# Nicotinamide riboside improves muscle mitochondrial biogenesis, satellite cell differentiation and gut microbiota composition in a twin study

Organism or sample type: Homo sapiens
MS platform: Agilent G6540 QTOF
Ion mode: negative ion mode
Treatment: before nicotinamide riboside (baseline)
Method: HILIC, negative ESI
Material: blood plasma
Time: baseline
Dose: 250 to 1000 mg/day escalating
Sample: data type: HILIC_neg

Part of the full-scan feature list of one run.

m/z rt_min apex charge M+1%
258.996 11.87 1.2e3 - -
280.991 11.87 1.0e3 - -
833.012 11.87 1.0e3 - -
708.995 11.87 1.0e3 - -
316.992 11.88 1.3e3 - -
921.004 11.88 9.1e2 - -
993.009 11.88 8.9e2 - -
352.995 11.89 1.3e3 - -
797.004 11.89 1.2e3 - -
755.008 11.89 1.2e3 - -
609.006 11.89 1.0e3 - -
885.013 11.89 1.0e3 - -
520.996 11.90 1.4e3 - -
620.999 11.90 1.4e3 - -
728.995 11.90 1.2e3 - -
913.005 11.90 1.2e3 - -
671.008 11.90 1.1e3 - -
639.004 11.90 1.1e3 - -
246.982 11.90 1.1e3 - -
851.012 11.90 1.1e3 - -
791.000 11.90 9.9e2 - -
757.000 11.91 1.4e3 - -
765.003 11.91 1.3e3 - -
280.984 11.91 1.2e3 - -
841.003 11.91 1.1e3 - -
694.995 11.91 1.0e3 - -
879.005 11.91 9.9e2 - -
801.014 11.91 9.6e2 - -
176.998 11.91 9.4e2 - -
823.009 11.91 8.9e2 - -
641.000 11.92 1.4e3 - -
298.996 11.92 1.3e3 - -
478.998 11.92 1.1e3 - -
965.010 11.92 9.6e2 - -
366.992 11.93 1.3e3 - -
1091.017 11.93 1.1e3 - -
927.007 11.93 1.0e3 - -
805.002 11.94 1.3e3 - -
901.007 11.94 9.2e2 - -
636.996 11.95 1.1e3 - -
607.003 11.95 1.1e3 - -
462.994 11.95 1.1e3 - -
282.997 11.95 9.6e2 - -
1013.005 11.95 9.0e2 - -
292.988 11.96 1.2e3 - -
623.001 11.96 1.2e3 - -
236.981 11.96 1.2e3 - -
578.998 11.97 1.3e3 - -
823.002 11.97 1.2e3 - -
761.007 11.97 1.2e3 - -
767.002 11.97 1.1e3 - -
897.007 11.97 9.1e2 - -
448.994 11.98 1.4e3 - -
354.995 11.98 1.4e3 - -
328.998 11.98 1.2e3 - -
336.994 11.98 1.1e3 - -
825.004 11.98 1.1e3 1 55
760.997 11.98 1.1e3 - -
272.996 11.98 1.0e3 - -
894.999 11.98 9.4e2 - -
1001.010 11.98 8.9e2 - -
558.994 11.99 1.4e3 - -
620.992 11.99 1.2e3 - -
779.003 11.99 1.2e3 - -
937.003 11.99 8.9e2 - -
246.999 12.00 1.2e3 - -
288.998 12.00 1.2e3 - -
304.993 12.01 1.3e3 - -
192.990 12.01 1.2e3 - -
925.003 12.01 1.1e3 - -
683.005 12.01 1.1e3 - -
709.005 12.02 1.2e3 - -
815.006 12.02 1.1e3 - -
847.002 12.02 9.4e2 - -
713.004 12.03 1.3e3 - -
650.999 12.03 1.3e3 - -
568.999 12.03 1.3e3 - -
753.005 12.03 1.1e3 - -
574.991 12.03 1.0e3 - -
875.011 12.03 9.7e2 - -
913.010 12.03 9.3e2 - -
637.002 12.04 1.4e3 - -
398.997 12.04 1.3e3 - -
622.998 12.04 1.2e3 - -
292.990 12.04 1.1e3 - -
252.989 12.04 1.0e3 - -
556.999 12.05 1.3e3 - -
620.999 12.05 1.2e3 - -
720.993 12.05 9.7e2 - -
879.007 12.05 9.2e2 - -
452.996 12.06 1.4e3 - -
258.999 12.06 1.3e3 - -
690.996 12.06 1.2e3 - -
772.999 12.06 1.2e3 - -
899.007 12.06 1.2e3 - -
845.008 12.06 9.0e2 - -
346.994 12.07 1.4e3 - -
634.998 12.07 1.3e3 - -
561.003 12.07 1.3e3 - -
711.001 12.07 1.2e3 - -
456.997 12.08 1.3e3 - -
254.988 12.08 1.1e3 - -
855.003 12.08 9.8e2 - -
917.005 12.08 8.9e2 - -
786.997 12.09 1.2e3 - -
541.000 12.09 1.2e3 - -
605.003 12.10 1.4e3 - -
714.995 12.10 1.2e3 - -
887.007 12.10 1.0e3 - -
364.999 12.10 9.8e2 - -
935.008 12.10 9.6e2 - -
677.003 12.11 1.4e3 - -
684.998 12.11 1.2e3 - -
695.004 12.11 1.1e3 - -
542.996 12.12 1.4e3 - -
284.996 12.12 1.1e3 - -
282.995 12.12 1.0e3 - -
851.003 12.12 9.8e2 - -
1067.002 12.12 9.3e2 - -
382.995 12.13 1.4e3 - -
360.993 12.13 1.3e3 - -
732.998 12.13 1.2e3 - -
919.011 12.13 1.0e3 - -
274.990 12.14 1.4e3 - -
298.995 12.14 1.1e3 - -
240.990 12.14 1.0e3 - -
885.005 12.14 1.0e3 - -
328.994 12.14 9.9e2 - -
380.995 12.15 1.2e3 - -
837.002 12.15 1.1e3 - -
290.996 12.15 1.1e3 - -
795.003 12.16 1.4e3 - -
420.998 12.16 1.4e3 - -
246.999 12.16 1.1e3 - -
568.998 12.17 1.4e3 - -
230.989 12.17 1.2e3 - -
446.995 12.17 1.2e3 - -
286.987 12.17 1.1e3 - -
751.000 12.17 1.1e3 - -
448.996 12.18 1.4e3 - -
476.995 12.18 1.4e3 - -
354.989 12.18 1.2e3 - -
803.004 12.18 1.0e3 - -
328.998 12.18 9.6e2 - -
979.007 12.19 9.1e2 - -
511.000 12.20 1.3e3 - -
428.994 12.21 1.4e3 - -
538.996 12.21 1.4e3 1 38
706.996 12.21 1.3e3 - -
680.992 12.21 1.2e3 - -
298.992 12.21 9.0e2 - -
354.999 12.22 1.4e3 - -
661.001 12.22 1.4e3 - -
821.011 12.22 1.1e3 - -
113.989 12.22 1.0e3 - -
1006.997 12.22 9.1e2 - -
272.997 12.23 1.4e3 - -
176.998 12.23 1.2e3 - -
671.003 12.23 1.2e3 - -
595.002 12.23 1.1e3 - -
805.008 12.23 1.1e3 - -
676.996 12.24 1.3e3 - -
360.996 12.24 1.2e3 - -
911.006 12.24 1.1e3 - -
607.003 12.24 1.1e3 - -
304.984 12.24 9.6e2 - -
494.994 12.25 1.4e3 - -
240.990 12.25 1.1e3 - -
879.000 12.25 1.0e3 - -
897.008 12.25 1.0e3 - -
717.001 12.26 1.4e3 - -
250.994 12.26 1.3e3 - -
794.991 12.26 9.7e2 - -
290.993 12.26 9.5e2 - -
913.001 12.26 9.4e2 - -
765.003 12.27 1.0e3 - -
951.004 12.27 9.0e2 - -
889.010 12.29 1.1e3 - -
478.993 12.30 1.4e3 - -
398.997 12.30 1.3e3 - -
796.997 12.30 1.3e3 - -
789.003 12.30 1.2e3 - -
320.993 12.30 1.1e3 - -
927.008 12.30 9.0e2 - -
616.995 12.31 1.4e3 - -
310.992 12.31 1.2e3 - -
316.990 12.32 1.4e3 - -
528.998 12.32 1.4e3 - -
547.003 12.32 1.3e3 - -
698.998 12.32 1.3e3 - -
703.001 12.33 1.4e3 - -
354.990 12.33 1.4e3 - -
708.999 12.33 1.1e3 - -
865.001 12.33 9.5e2 - -
604.996 12.34 1.4e3 - -
364.993 12.34 1.3e3 - -
234.984 12.34 9.1e2 - -
893.004 12.34 9.0e2 - -
534.994 12.35 1.4e3 - -
449.003 12.35 1.4e3 - -
